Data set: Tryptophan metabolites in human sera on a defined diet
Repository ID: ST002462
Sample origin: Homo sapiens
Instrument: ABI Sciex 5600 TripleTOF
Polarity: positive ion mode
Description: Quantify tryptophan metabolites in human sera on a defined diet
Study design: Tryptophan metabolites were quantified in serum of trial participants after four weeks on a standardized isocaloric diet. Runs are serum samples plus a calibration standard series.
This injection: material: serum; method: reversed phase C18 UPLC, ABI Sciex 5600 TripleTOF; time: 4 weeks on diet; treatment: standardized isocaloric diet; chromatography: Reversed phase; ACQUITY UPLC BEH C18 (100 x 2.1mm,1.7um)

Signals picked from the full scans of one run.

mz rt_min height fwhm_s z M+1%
155.026 1.50 7.5e1 28 - -
101.068 1.50 7.1e1 37 - -
206.115 1.50 7.0e1 21 - -
115.049 1.50 6.4e1 39 - -
290.195 1.54 1.8e2 21 - -
271.123 1.54 1.6e2 23 - -
131.066 1.54 9.6e1 25 - -
162.094 1.54 9.5e1 18 - -
182.082 1.54 8.2e1 30 - -
225.098 1.54 8.1e1 12 - -
189.147 1.54 7.2e1 21 - -
176.110 1.54 6.7e1 28 - -
101.031 1.57 2.9e2 14 - -
139.016 1.57 2.3e2 14 - -
185.114 1.57 1.8e2 25 - -
98.068 1.57 1.3e2 30 - -
281.956 1.57 1.2e2 16 - -
158.097 1.57 9.1e1 39 - -
139.062 1.57 7.9e1 23 - -
213.148 1.57 7.5e1 37 - -
140.083 1.57 7.1e1 14 - -
367.345 1.57 6.4e1 28 - -
276.177 1.61 1.2e3 14 1 18
262.232 1.61 5.4e2 12 - -
137.059 1.61 4.4e2 14 - -
136.053 1.61 3.6e2 11 - -
339.219 1.61 2.5e2 14 - -
201.978 1.61 2.4e2 14 - -
129.030 1.61 1.7e2 14 - -
279.193 1.61 1.4e2 21 - -
341.134 1.61 1.4e2 34 - -
258.165 1.61 1.3e2 18 - -
138.069 1.61 1.2e2 14 - -
230.165 1.61 1.2e2 9 - -
154.066 1.61 1.2e2 14 - -
211.169 1.61 1.0e2 32 - -
216.007 1.61 9.6e1 14 - -
197.073 1.61 9.0e1 21 - -
141.032 1.65 2.8e2 16 - -
206.140 1.65 1.5e2 16 - -
95.021 1.65 1.2e2 7 - -
316.175 1.65 8.2e1 21 - -
163.127 1.65 7.6e1 32 - -
159.045 1.69 4.9e2 18 - -
169.114 1.69 1.3e2 25 - -
171.166 1.69 8.2e1 23 - -
229.174 1.73 9.2e1 14 - -
172.116 1.73 7.8e1 39 - -
153.081 1.77 1.2e3 18 1 14
126.033 1.77 1.6e2 16 - -
203.996 1.77 9.2e1 16 - -
215.163 1.77 7.4e1 11 - -
129.082 1.80 7.3e2 32 - -
381.324 1.80 1.6e2 25 - -
219.128 1.80 1.5e2 16 - -
175.128 1.80 1.3e2 11 - -
267.079 1.80 1.3e2 11 - -
152.086 1.80 1.3e2 46 - -
179.127 1.80 1.2e2 32 - -
135.092 1.80 9.4e1 11 - -
181.117 1.80 9.3e1 28 - -
168.119 1.80 9.0e1 32 - -
157.079 1.80 8.9e1 28 - -
385.350 1.80 8.6e1 23 - -
177.182 1.80 6.7e1 18 - -
100.084 1.84 5.2e2 14 - -
391.333 1.88 4.9e2 9 - -
219.199 1.88 3.2e2 48 - -
211.131 1.88 2.4e2 23 - -
235.121 1.88 1.9e2 9 - -
271.295 1.88 1.6e2 32 - -
281.083 1.88 1.6e2 21 - -
151.126 1.88 1.5e2 12 - -
82.071 1.88 1.4e2 14 - -
101.084 1.88 1.4e2 12 - -
132.077 1.88 1.4e2 53 - -
121.039 1.88 1.4e2 25 - -
135.058 1.88 1.2e2 34 - -
223.089 1.88 1.1e2 25 - -
117.066 1.88 1.1e2 32 - -
150.042 1.88 1.0e2 18 - -
158.170 1.88 9.9e1 32 - -
123.128 1.88 8.7e1 41 - -
220.942 1.88 8.3e1 21 - -
207.197 1.88 8.0e1 28 - -
229.147 1.88 7.1e1 12 - -
55.011 1.92 2.2e2 28 - -
88.082 1.92 1.2e2 23 - -
176.945 1.92 1.1e2 16 - -
90.910 1.92 1.0e2 16 - -
122.107 1.92 1.0e2 18 - -
87.051 1.92 8.9e1 32 - -
148.947 1.96 6.8e2 34 1 12
367.195 1.96 3.9e2 9 - -
217.131 1.96 2.2e2 41 - -
153.106 1.96 1.4e2 14 - -
195.096 1.96 1.4e2 14 - -
147.128 1.96 1.4e2 25 - -
355.115 1.96 1.2e2 53 - -
148.110 1.96 1.1e2 16 - -
